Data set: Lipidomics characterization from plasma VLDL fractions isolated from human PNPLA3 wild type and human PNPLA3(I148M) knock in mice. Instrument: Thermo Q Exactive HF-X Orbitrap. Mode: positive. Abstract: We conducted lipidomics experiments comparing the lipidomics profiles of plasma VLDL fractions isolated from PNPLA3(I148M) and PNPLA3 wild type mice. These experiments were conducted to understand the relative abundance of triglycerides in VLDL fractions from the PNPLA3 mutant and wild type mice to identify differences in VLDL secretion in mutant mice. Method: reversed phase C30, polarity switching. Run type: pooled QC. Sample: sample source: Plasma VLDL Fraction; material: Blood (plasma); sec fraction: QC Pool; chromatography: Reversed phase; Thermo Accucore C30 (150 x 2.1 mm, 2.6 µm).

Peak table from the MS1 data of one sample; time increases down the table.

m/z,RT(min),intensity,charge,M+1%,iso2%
338.1079,15.90,2.6e5,-,-,-
725.6884,15.90,2.4e5,-,-,-
626.5142,15.92,2.5e5,-,-,-
227.1004,15.92,2.4e5,-,-,-
1027.9125,15.92,2.2e5,1,99,-
736.6414,15.92,2.1e5,-,-,-
265.0907,15.92,2.1e5,-,-,-
570.5473,15.93,9.1e5,1,37,-
346.3331,15.93,7.9e5,-,-,-
299.2580,15.93,7.1e5,-,-,-
536.5033,15.93,3.9e5,-,-,-
786.6880,15.93,3.7e5,-,-,-
1198.0914,15.93,3.3e5,-,-,-
609.5342,15.95,2.6e5,-,-,-
743.6783,15.95,2.3e5,-,-,-
223.0700,15.95,2.3e5,-,-,-
265.2022,15.96,2.3e5,-,-,-
204.1173,15.96,2.2e5,-,-,-
730.5754,16.00,8.6e5,1,37,-
578.6602,16.05,2.1e5,-,-,-
714.6586,16.06,2.2e5,-,-,-
255.0750,16.11,2.3e5,-,-,-
305.0291,16.12,2.2e5,-,-,-
565.5671,16.17,1.1e6,-,-,-
369.3503,16.17,2.3e5,-,-,-
587.5496,16.18,1.0e6,-,-,-
633.5771,16.20,2.4e5,-,-,-
566.5708,16.21,4.7e5,-,-,-
505.5094,16.24,1.2e6,-,-,-
535.5022,16.24,1.1e6,-,-,-
268.1761,16.24,2.2e5,-,-,-
343.1539,16.24,2.1e5,-,-,-
667.6632,16.24,2.1e5,-,-,-
541.4510,16.25,2.1e5,-,-,-
395.3553,16.27,3.1e5,-,-,-
746.6775,16.28,2.4e5,-,-,-
280.0967,16.30,2.2e5,-,-,-
219.1451,16.31,2.2e5,-,-,-
235.1301,16.37,2.6e5,-,-,-
268.1397,16.37,2.4e5,-,-,-
